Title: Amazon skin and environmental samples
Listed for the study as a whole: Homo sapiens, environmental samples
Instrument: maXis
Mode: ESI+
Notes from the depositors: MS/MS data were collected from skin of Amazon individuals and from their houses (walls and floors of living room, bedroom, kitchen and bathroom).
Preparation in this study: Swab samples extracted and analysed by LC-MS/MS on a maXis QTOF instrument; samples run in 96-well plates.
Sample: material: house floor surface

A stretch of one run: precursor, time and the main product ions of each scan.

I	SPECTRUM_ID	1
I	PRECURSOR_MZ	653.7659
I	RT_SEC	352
#Ion m/z | height
151.153 | 26
165.132 | 29
171.145 | 27
183.148 | 25
199.198 | 23
199.226 | 20
304.379 | 999
305.382 | 214
335.268 | 25
496.412 | 24
651.525 | 40
651.608 | 43
//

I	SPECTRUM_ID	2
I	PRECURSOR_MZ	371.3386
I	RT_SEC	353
#Ion m/z | height
93.094 | 76
97.126 | 87
107.113 | 76
109.129 | 85
121.129 | 67
125.127 | 134
127.143 | 107
140.152 | 93
141.079 | 69
143.141 | 134
177.137 | 73
187.197 | 74
189.160 | 104
209.173 | 103
217.249 | 75
235.177 | 82
268.334 | 82
282.153 | 69
327.396 | 80
333.324 | 127
338.330 | 77
371.338 | 999
//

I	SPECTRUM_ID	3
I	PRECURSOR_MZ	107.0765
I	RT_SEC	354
#Ion m/z | height
106.872 | 77
107.076 | 999
107.224 | 63
107.356 | 28
107.426 | 101
//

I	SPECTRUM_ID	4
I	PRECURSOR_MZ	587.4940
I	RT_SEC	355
#Ion m/z | height
117.121 | 173
125.127 | 335
171.147 | 430
189.159 | 208
227.186 | 999
228.195 | 195
245.201 | 121
259.293 | 132
271.238 | 117
381.327 | 203
385.324 | 151
397.321 | 475
398.326 | 310
399.342 | 768
400.340 | 254
415.339 | 550
416.344 | 177
551.464 | 179
551.514 | 118
552.463 | 160
569.479 | 896
570.482 | 594
//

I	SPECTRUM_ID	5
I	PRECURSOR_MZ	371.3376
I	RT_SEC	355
#Ion m/z | height
93.098 | 91
107.113 | 75
109.132 | 76
111.106 | 72
125.129 | 98
127.146 | 81
129.102 | 73
131.100 | 75
174.169 | 75
177.170 | 73
193.180 | 76
198.194 | 79
217.188 | 107
228.198 | 81
232.268 | 79
238.162 | 76
268.330 | 93
289.316 | 85
293.288 | 90
315.161 | 76
351.380 | 89
371.338 | 999
//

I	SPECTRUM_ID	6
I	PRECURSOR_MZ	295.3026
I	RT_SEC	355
#Ion m/z | height
95.110 | 402
99.109 | 287
109.131 | 324
129.100 | 402
145.139 | 282
147.118 | 310
147.157 | 384
155.149 | 273
159.159 | 296
163.157 | 351
165.063 | 439
183.084 | 319
185.170 | 310
196.181 | 287
223.792 | 301
237.252 | 301
255.154 | 361
275.273 | 296
277.284 | 999
279.251 | 282
279.304 | 925
295.302 | 805
//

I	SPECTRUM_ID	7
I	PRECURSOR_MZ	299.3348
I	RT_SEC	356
#Ion m/z | height
76.055 | 353
95.109 | 611
98.137 | 347
110.086 | 347
128.116 | 353
130.100 | 347
133.134 | 635
155.183 | 611
159.061 | 494
175.205 | 470
183.219 | 359
184.151 | 353
185.191 | 423
193.243 | 370
205.211 | 417
239.303 | 423
240.232 | 646
263.278 | 359
263.305 | 735
281.319 | 546
282.323 | 411
299.336 | 999
//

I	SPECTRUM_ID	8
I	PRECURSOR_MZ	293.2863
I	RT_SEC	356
#Ion m/z | height
87.103 | 70
95.075 | 154
109.133 | 83
119.120 | 72
121.134 | 78
133.131 | 68
135.117 | 72
139.109 | 123
145.137 | 71
151.150 | 188
157.154 | 87
163.154 | 104
165.059 | 104
165.166 | 72
177.169 | 99
179.196 | 70
221.135 | 105
223.196 | 133
241.259 | 70
275.270 | 95
277.289 | 116
293.285 | 999
//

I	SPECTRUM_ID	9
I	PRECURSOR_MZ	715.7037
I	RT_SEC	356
#Ion m/z | height
115.102 | 120
117.122 | 582
118.126 | 155
139.113 | 99
159.139 | 95
165.170 | 99
175.176 | 381
201.150 | 99
217.152 | 116
219.179 | 95
232.219 | 99
233.234 | 309
277.251 | 149
304.379 | 999
305.382 | 261
349.356 | 129
350.357 | 106
499.382 | 96
679.571 | 148
699.591 | 117
713.604 | 154
715.702 | 254
//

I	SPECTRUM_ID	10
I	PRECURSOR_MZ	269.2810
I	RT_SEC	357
#Ion m/z | height
81.092 | 203
95.110 | 260
97.123 | 186
99.103 | 190
107.115 | 270
109.128 | 326
110.136 | 183
111.153 | 216
134.136 | 196
167.079 | 200
169.199 | 306
181.168 | 183
189.210 | 203
197.183 | 220
210.137 | 193
235.264 | 186
241.216 | 213
247.285 | 390
251.234 | 183
251.270 | 306
251.303 | 220
269.278 | 999
//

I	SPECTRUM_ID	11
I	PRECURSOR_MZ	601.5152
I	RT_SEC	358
#Ion m/z | height
125.129 | 346
133.120 | 252
169.167 | 182
171.145 | 247
179.119 | 179
217.158 | 189
221.195 | 212
227.186 | 999
228.186 | 255
288.217 | 189
393.335 | 177
397.329 | 386
412.374 | 187
413.362 | 603
414.365 | 351
415.342 | 830
581.480 | 222
583.492 | 810
584.507 | 197
585.485 | 245
598.602 | 192
599.527 | 333
//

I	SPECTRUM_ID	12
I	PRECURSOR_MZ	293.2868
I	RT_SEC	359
#Ion m/z | height
95.070 | 78
99.071 | 74
106.080 | 71
119.114 | 62
134.138 | 89
145.139 | 64
151.150 | 96
159.182 | 93
162.138 | 64
171.170 | 90
173.181 | 68
181.096 | 76
187.164 | 87
209.173 | 84
223.192 | 76
237.215 | 75
247.280 | 89
253.280 | 73
265.250 | 77
277.281 | 74
291.728 | 99
293.287 | 999
//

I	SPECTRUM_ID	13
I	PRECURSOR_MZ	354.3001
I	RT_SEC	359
#Ion m/z | height
91.077 | 195
105.096 | 46
107.096 | 101
113.092 | 41
135.153 | 43
147.156 | 45
159.051 | 110
171.057 | 56
185.076 | 64
199.094 | 41
213.112 | 48
257.190 | 78
259.285 | 53
261.285 | 34
271.204 | 44
295.247 | 56
313.264 | 953
314.268 | 167
315.260 | 46
331.279 | 999
332.282 | 241
333.275 | 46
//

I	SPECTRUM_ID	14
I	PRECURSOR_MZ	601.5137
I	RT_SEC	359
#Ion m/z | height
83.108 | 408
121.134 | 414
133.138 | 532
151.151 | 387
171.143 | 929
187.156 | 414
189.161 | 559
245.205 | 510
278.288 | 446
367.314 | 526
397.326 | 886
398.325 | 585
400.334 | 446
401.329 | 392
413.362 | 999
415.338 | 703
425.448 | 440
581.493 | 526
581.576 | 478
584.499 | 698
585.481 | 838
585.568 | 398
//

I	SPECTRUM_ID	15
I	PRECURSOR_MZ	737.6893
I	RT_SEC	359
#Ion m/z | height
97.089 | 152
129.129 | 140
145.137 | 127
165.128 | 197
179.185 | 142
191.193 | 132
225.186 | 148
247.216 | 154
298.044 | 136
304.378 | 247
309.280 | 154
327.306 | 130
384.325 | 158
447.379 | 140
548.451 | 127
591.546 | 127
599.523 | 142
683.488 | 127
703.660 | 156
735.562 | 195
735.676 | 222
737.688 | 999
//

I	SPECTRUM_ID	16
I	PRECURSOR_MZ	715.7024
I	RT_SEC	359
#Ion m/z | height
91.081 | 226
117.122 | 657
129.102 | 198
182.172 | 266
199.220 | 232
221.173 | 190
221.200 | 195
223.189 | 181
227.185 | 229
228.225 | 192
233.236 | 374
275.232 | 224
275.271 | 204
304.379 | 999
365.238 | 195
388.347 | 204
443.895 | 187
507.437 | 215
597.169 | 192
695.592 | 184
697.686 | 260
715.705 | 311
//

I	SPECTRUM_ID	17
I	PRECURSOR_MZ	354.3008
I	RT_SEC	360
#Ion m/z | height
76.059 | 35
89.084 | 46
91.077 | 132
105.096 | 89
107.097 | 545
171.054 | 66
177.073 | 35
185.074 | 102
187.074 | 82
192.089 | 34
199.092 | 122
257.299 | 37
260.293 | 45
275.329 | 95
295.250 | 90
313.264 | 999
314.266 | 329
315.262 | 93
331.279 | 738
332.282 | 243
333.277 | 79
354.300 | 46
//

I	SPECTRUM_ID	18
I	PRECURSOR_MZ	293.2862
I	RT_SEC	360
#Ion m/z | height
89.081 | 78
91.074 | 62
97.123 | 85
105.093 | 78
111.073 | 62
135.156 | 71
137.132 | 82
147.153 | 74
149.138 | 67
151.150 | 75
164.165 | 73
183.170 | 62
195.186 | 61
207.164 | 62
249.127 | 63
249.249 | 78
269.238 | 80
275.248 | 77
275.276 | 102
276.162 | 124
277.254 | 65
293.286 | 999
//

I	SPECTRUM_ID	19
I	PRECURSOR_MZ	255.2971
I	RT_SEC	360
#Ion m/z | height
95.111 | 327
105.099 | 379
109.131 | 528
111.073 | 758
111.106 | 350
111.146 | 350
125.130 | 396
135.156 | 442
139.151 | 419
153.166 | 373
167.187 | 333
171.178 | 344
185.203 | 333
191.231 | 999
215.188 | 396
219.266 | 568
221.247 | 448
237.242 | 368
237.282 | 545
238.282 | 368
238.838 | 425
255.301 | 873
//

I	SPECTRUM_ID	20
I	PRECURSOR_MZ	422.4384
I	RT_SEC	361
#Ion m/z | height
97.090 | 58
111.077 | 77
128.154 | 58
133.116 | 52
153.126 | 119
155.139 | 73
173.174 | 105
177.157 | 70
179.177 | 60
218.214 | 72
227.257 | 88
239.213 | 53
248.151 | 51
319.269 | 53
321.166 | 55
341.338 | 53
394.878 | 67
405.404 | 53
405.449 | 56
406.368 | 57
407.368 | 64
422.438 | 999
//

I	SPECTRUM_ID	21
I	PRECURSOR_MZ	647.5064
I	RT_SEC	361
#Ion m/z | height
156.156 | 151
163.152 | 142
227.160 | 144
267.235 | 173
276.278 | 155
279.261 | 157
291.287 | 164
298.353 | 157
333.293 | 388
335.251 | 999
335.292 | 166
336.257 | 321
341.298 | 157
347.289 | 168
353.266 | 210
373.382 | 146
439.437 | 177
461.405 | 197
505.428 | 160
525.429 | 148
554.287 | 148
609.575 | 184
//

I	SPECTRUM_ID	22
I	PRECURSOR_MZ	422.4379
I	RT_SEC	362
#Ion m/z | height
95.113 | 50
97.123 | 48
107.115 | 52
115.143 | 48
133.120 | 47
135.126 | 48
135.152 | 53
157.141 | 50
173.177 | 52
177.158 | 58
195.138 | 54
207.193 | 60
215.249 | 48
225.207 | 48
227.259 | 81
275.278 | 51
313.325 | 52
331.331 | 51
341.357 | 48
385.375 | 51
419.287 | 51
422.439 | 999
//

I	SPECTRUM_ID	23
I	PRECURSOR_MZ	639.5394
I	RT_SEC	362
#Ion m/z | height
87.073 | 118
91.078 | 276
101.087 | 196
107.112 | 143
145.158 | 109
209.210 | 109
225.183 | 114
227.261 | 123
245.288 | 156
277.229 | 113
295.249 | 125
304.378 | 999
305.381 | 298
309.263 | 321
313.265 | 377
314.267 | 179
327.281 | 416
331.280 | 468
337.282 | 109
345.299 | 702
624.517 | 128
637.572 | 128
//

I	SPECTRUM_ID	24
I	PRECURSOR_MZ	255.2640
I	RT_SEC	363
#Ion m/z | height
84.097 | 149
95.099 | 211
97.115 | 250
107.102 | 202
111.129 | 248
113.147 | 177
115.089 | 181
125.112 | 266
135.132 | 152
137.149 | 232
139.129 | 214
163.168 | 372
171.157 | 239
177.187 | 165
181.180 | 372
185.180 | 549
195.197 | 161
199.193 | 241
219.239 | 730
237.253 | 999
239.157 | 149
255.263 | 344
//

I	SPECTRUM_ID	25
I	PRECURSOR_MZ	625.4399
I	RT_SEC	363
#Ion m/z | height
91.066 | 108
105.083 | 113
107.084 | 95
159.029 | 128
171.032 | 83
173.145 | 61
185.050 | 183
187.048 | 57
199.069 | 70
203.152 | 61
233.202 | 94
255.264 | 175
289.182 | 91
295.207 | 231
296.217 | 56
297.278 | 67
313.224 | 947
314.226 | 272
315.223 | 72
331.237 | 999
332.237 | 174
355.262 | 127
//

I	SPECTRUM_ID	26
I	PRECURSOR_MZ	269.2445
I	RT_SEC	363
#Ion m/z | height
85.073 | 233
95.100 | 300
96.103 | 533
97.080 | 250
99.001 | 275
121.118 | 316
137.154 | 300
141.110 | 254
155.126 | 858
155.161 | 320
156.130 | 258
163.177 | 320
183.163 | 275
205.223 | 391
217.220 | 241
223.237 | 383
233.221 | 370
251.060 | 246
251.141 | 287
251.231 | 999
252.233 | 283
269.246 | 408
//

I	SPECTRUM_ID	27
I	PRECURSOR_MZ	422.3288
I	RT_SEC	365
#Ion m/z | height
87.047 | 140
107.089 | 117
125.101 | 111
127.077 | 117
128.076 | 129
133.083 | 116
135.122 | 123
143.102 | 129
173.058 | 109
185.212 | 133
205.198 | 117
213.169 | 155
216.186 | 104
229.095 | 111
265.126 | 136
324.362 | 602
325.366 | 352
341.264 | 999
342.268 | 286
403.243 | 109
403.282 | 107
422.327 | 974
//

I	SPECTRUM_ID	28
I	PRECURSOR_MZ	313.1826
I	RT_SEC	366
#Ion m/z | height
96.088 | 200
105.073 | 203
107.083 | 216
109.104 | 210
131.084 | 291
143.033 | 265
145.099 | 226
155.109 | 246
155.143 | 197
159.011 | 223
171.010 | 197
185.028 | 213
197.193 | 220
213.054 | 236
219.178 | 233
275.204 | 370
279.236 | 210
293.206 | 396
294.207 | 465
295.219 | 413
297.220 | 347
313.184 | 999
//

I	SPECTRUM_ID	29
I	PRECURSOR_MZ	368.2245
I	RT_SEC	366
#Ion m/z | height
91.053 | 143
139.021 | 47
159.013 | 51
161.132 | 59
177.021 | 47
177.171 | 55
185.026 | 79
199.040 | 57
213.058 | 75
217.164 | 45
219.143 | 59
277.209 | 45
285.152 | 63
309.183 | 77
327.199 | 999
328.202 | 211
345.210 | 935
346.213 | 443
347.204 | 67
348.208 | 51
349.278 | 65
351.258 | 69
//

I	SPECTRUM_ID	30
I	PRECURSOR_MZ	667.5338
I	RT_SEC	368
#Ion m/z | height
89.062 | 78
91.056 | 94
113.058 | 84
133.083 | 142
145.122 | 999
151.109 | 78
199.048 | 85
309.282 | 110
319.286 | 93
329.201 | 153
339.196 | 167
341.211 | 108
343.206 | 81
345.212 | 95
373.204 | 84
378.953 | 85
458.720 | 78
555.301 | 78
565.334 | 86
651.394 | 86
664.427 | 133
665.436 | 108
//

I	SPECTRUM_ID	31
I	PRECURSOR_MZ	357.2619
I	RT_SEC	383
#Ion m/z | height
90.053 | 52
93.072 | 60
95.087 | 59
139.151 | 57
153.132 | 52
157.106 | 58
167.067 | 51
175.152 | 58
190.078 | 57
240.164 | 57
241.126 | 58
242.097 | 55
277.223 | 54
296.260 | 51
315.176 | 53
325.258 | 55
339.251 | 79
339.292 | 112
340.245 | 51
340.265 | 65
355.258 | 50
357.262 | 999
//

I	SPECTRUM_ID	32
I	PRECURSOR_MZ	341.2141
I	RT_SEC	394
#Ion m/z | height
95.084 | 84
151.111 | 55
153.161 | 50
155.145 | 76
159.010 | 70
179.110 | 50
184.208 | 93
185.026 | 52
185.116 | 60
193.077 | 56
193.127 | 56
198.188 | 54
200.201 | 999
201.205 | 131
202.205 | 74
253.107 | 57
306.265 | 51
307.263 | 60
318.147 | 52
339.242 | 54
339.284 | 59
341.215 | 220
//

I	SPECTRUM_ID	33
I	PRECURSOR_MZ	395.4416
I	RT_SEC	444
#Ion m/z | height
81.085 | 79
95.104 | 56
105.090 | 46
111.137 | 63
125.156 | 38
131.109 | 41
133.127 | 88
135.141 | 44
145.128 | 114
147.144 | 63
157.132 | 50
159.147 | 177
173.167 | 57
175.183 | 35
195.160 | 45
199.186 | 47
213.204 | 43
240.146 | 43
241.241 | 35
255.259 | 34
377.396 | 44
395.442 | 999
//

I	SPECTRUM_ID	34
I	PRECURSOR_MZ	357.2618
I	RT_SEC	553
#Ion m/z | height
113.079 | 39
114.122 | 33
121.061 | 29
183.139 | 32
186.222 | 26
191.181 | 23
206.996 | 36
217.038 | 35
235.128 | 34
237.822 | 23
256.114 | 28
287.110 | 25
299.256 | 25
303.154 | 26
304.246 | 34
313.202 | 23
314.160 | 29
321.307 | 19
329.271 | 16
355.278 | 184
355.409 | 26
357.261 | 999
//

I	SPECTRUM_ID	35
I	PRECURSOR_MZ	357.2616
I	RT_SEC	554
#Ion m/z | height
99.044 | 13
123.839 | 19
161.128 | 25
189.098 | 18
190.901 | 18
227.122 | 11
233.078 | 24
239.240 | 17
256.264 | 20
270.148 | 25
287.060 | 23
293.744 | 19
299.125 | 15
301.043 | 24
321.172 | 16
322.117 | 11
324.326 | 13
342.268 | 13
354.843 | 18
355.279 | 171
355.415 | 19
357.260 | 999
//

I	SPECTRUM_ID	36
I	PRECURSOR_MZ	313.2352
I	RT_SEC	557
#Ion m/z | height
99.044 | 38
105.072 | 34
143.109 | 26
161.101 | 30
203.190 | 43
204.112 | 40
211.171 | 31
275.201 | 49
277.212 | 35
280.170 | 43
293.207 | 67
294.235 | 38
297.138 | 37
313.236 | 999
//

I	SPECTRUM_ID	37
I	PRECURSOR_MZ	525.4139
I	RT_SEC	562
#Ion m/z | height
133.088 | 54
177.110 | 84
226.946 | 51
265.130 | 50
267.164 | 64
281.143 | 50
284.198 | 54
287.266 | 55
297.114 | 53
299.342 | 71
345.059 | 53
448.350 | 50
480.417 | 50
522.361 | 82
522.598 | 469
523.230 | 69
523.388 | 126
523.429 | 66
523.598 | 242
523.692 | 51
523.873 | 130
525.414 | 999
//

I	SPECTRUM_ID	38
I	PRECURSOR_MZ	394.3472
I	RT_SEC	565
#Ion m/z | height
107.085 | 23
111.120 | 26
123.135 | 23
173.134 | 22
179.089 | 31
184.123 | 24
185.139 | 22
189.008 | 30
193.108 | 22
195.058 | 22
209.139 | 25
212.038 | 23
251.172 | 24
265.182 | 23
268.188 | 29
315.006 | 31
322.250 | 34
322.299 | 30
323.257 | 23
339.314 | 27
379.303 | 35
394.347 | 999
//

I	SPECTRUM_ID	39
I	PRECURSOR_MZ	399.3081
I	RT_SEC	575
#Ion m/z | height
87.045 | 32
101.062 | 48
109.100 | 50
133.088 | 33
137.132 | 42
138.064 | 39
169.191 | 38
216.921 | 36
235.034 | 39
248.153 | 44
250.092 | 37
254.104 | 36
258.084 | 33
299.156 | 56
300.164 | 40
323.027 | 38
342.092 | 36
358.142 | 30
375.250 | 31
397.288 | 42
397.315 | 41
399.308 | 999
//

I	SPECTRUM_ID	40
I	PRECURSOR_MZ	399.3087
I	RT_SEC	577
#Ion m/z | height
141.047 | 46
165.163 | 39
167.049 | 59
174.839 | 63
177.125 | 47
199.069 | 39
201.084 | 35
222.158 | 18
254.096 | 34
275.283 | 64
299.163 | 132
329.144 | 29
331.146 | 47
352.655 | 27
355.229 | 48
381.359 | 31
382.319 | 49
396.093 | 59
397.292 | 42
397.302 | 59
399.309 | 999
//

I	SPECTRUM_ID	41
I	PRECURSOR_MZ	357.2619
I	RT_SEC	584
#Ion m/z | height
137.129 | 19
147.120 | 34
151.146 | 19
168.902 | 12
204.064 | 12
217.032 | 16
219.093 | 26
223.137 | 23
227.134 | 23
244.111 | 18
256.092 | 19
268.305 | 21
288.159 | 16
291.035 | 20
312.246 | 18
315.172 | 22
325.189 | 13
355.143 | 17
355.215 | 24
355.282 | 119
355.401 | 16
357.261 | 999
//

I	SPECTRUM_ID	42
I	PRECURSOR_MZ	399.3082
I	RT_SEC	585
#Ion m/z | height
97.100 | 33
138.083 | 40
161.100 | 29
175.112 | 27
201.186 | 32
225.122 | 20
251.125 | 26
254.095 | 25
255.094 | 22
257.268 | 34
315.041 | 30
315.165 | 29
327.178 | 27
332.174 | 21
334.090 | 25
357.158 | 27
359.170 | 28
383.183 | 36
397.297 | 20
397.334 | 25
397.420 | 38
399.308 | 999
//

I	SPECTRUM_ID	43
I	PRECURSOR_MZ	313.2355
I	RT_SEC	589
#Ion m/z | height
90.976 | 63
109.061 | 50
166.097 | 58
173.132 | 46
177.012 | 54
183.105 | 31
197.151 | 49
209.188 | 62
237.142 | 15
238.120 | 45
241.237 | 32
243.937 | 43
267.053 | 44
273.206 | 37
275.122 | 72
286.152 | 43
293.203 | 36
297.175 | 62
310.709 | 33
310.846 | 45
311.155 | 25
313.236 | 999
//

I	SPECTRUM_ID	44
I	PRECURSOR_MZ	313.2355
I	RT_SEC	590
#Ion m/z | height
116.080 | 38
130.973 | 9
177.048 | 30
213.099 | 46
245.147 | 30
254.133 | 32
257.102 | 49
258.161 | 41
267.144 | 51
272.076 | 12
293.210 | 43
298.156 | 39
310.730 | 32
311.253 | 38
313.235 | 999
//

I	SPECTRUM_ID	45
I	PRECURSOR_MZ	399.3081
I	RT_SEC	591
#Ion m/z | height
106.090 | 35
157.101 | 34
163.151 | 44
172.131 | 35
175.115 | 25
185.889 | 37
199.071 | 41
221.081 | 29
234.081 | 33
259.213 | 26
261.147 | 43
295.198 | 44
299.165 | 32
319.201 | 33
331.074 | 24
336.114 | 31
343.170 | 27
350.259 | 49
397.311 | 50
397.348 | 56
397.428 | 25
399.308 | 999
//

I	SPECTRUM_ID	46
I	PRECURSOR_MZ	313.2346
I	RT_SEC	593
#Ion m/z | height
107.963 | 38
130.057 | 66
155.067 | 35
157.009 | 41
173.014 | 26
189.120 | 15
196.111 | 73
198.051 | 33
219.025 | 33
239.061 | 43
243.202 | 54
246.106 | 33
254.135 | 45
268.145 | 47
285.066 | 35
290.065 | 27
295.150 | 34
297.172 | 35
309.298 | 25
311.197 | 31
311.252 | 24
313.235 | 999
//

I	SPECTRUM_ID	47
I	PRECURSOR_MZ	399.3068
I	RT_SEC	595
#Ion m/z | height
161.098 | 41
164.140 | 35
199.079 | 48
205.083 | 55
233.147 | 41
240.080 | 35
253.148 | 36
265.094 | 38
265.140 | 36
299.161 | 47
321.300 | 39
329.162 | 37
329.241 | 39
331.181 | 32
341.110 | 33
380.302 | 45
380.324 | 42
397.210 | 33
397.293 | 105
397.338 | 64
397.375 | 39
399.308 | 999
//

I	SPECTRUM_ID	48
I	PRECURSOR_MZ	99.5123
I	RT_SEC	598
#Ion m/z | height
74.938 | 62
79.017 | 35
79.995 | 82
83.998 | 35
87.004 | 222
88.003 | 466
88.025 | 42
89.003 | 173
91.008 | 37
96.010 | 90
97.010 | 999
98.007 | 209
//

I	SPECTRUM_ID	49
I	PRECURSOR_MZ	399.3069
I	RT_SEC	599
#Ion m/z | height
87.043 | 89
121.109 | 110
124.069 | 99
180.008 | 102
187.018 | 92
188.920 | 92
214.919 | 107
222.128 | 115
247.068 | 84
248.150 | 92
299.169 | 97
323.191 | 92
354.277 | 92
355.067 | 99
356.188 | 139
362.887 | 84
369.190 | 159
373.219 | 94
374.999 | 96
375.080 | 147
377.429 | 102
399.309 | 999
//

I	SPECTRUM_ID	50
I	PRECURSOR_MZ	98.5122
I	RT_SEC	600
#Ion m/z | height
77.999 | 166
78.997 | 29
79.018 | 32
82.997 | 53
86.007 | 27
87.003 | 999
88.004 | 183
88.022 | 39
95.016 | 23
96.009 | 287
97.008 | 154
//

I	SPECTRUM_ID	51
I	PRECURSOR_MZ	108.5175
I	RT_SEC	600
#Ion m/z | height
77.001 | 66
77.022 | 99
77.999 | 172
82.997 | 77
86.005 | 169
87.004 | 999
89.009 | 188
90.902 | 61
90.948 | 140
96.010 | 414
97.933 | 75
98.014 | 941
106.018 | 57
106.034 | 86
107.017 | 82
//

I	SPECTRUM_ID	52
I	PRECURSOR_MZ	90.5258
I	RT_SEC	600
#Ion m/z | height
75.940 | 69
77.999 | 197
79.017 | 484
82.024 | 75
87.004 | 999
87.060 | 64
88.004 | 313
88.023 | 642
89.000 | 75
//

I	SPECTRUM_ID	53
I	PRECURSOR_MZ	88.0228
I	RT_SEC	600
#Ion m/z | height
74.935 | 66
76.931 | 74
77.999 | 193
82.008 | 38
86.006 | 999
//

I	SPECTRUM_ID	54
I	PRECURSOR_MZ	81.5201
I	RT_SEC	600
#Ion m/z | height
79.017 | 999
79.085 | 64
79.516 | 108
//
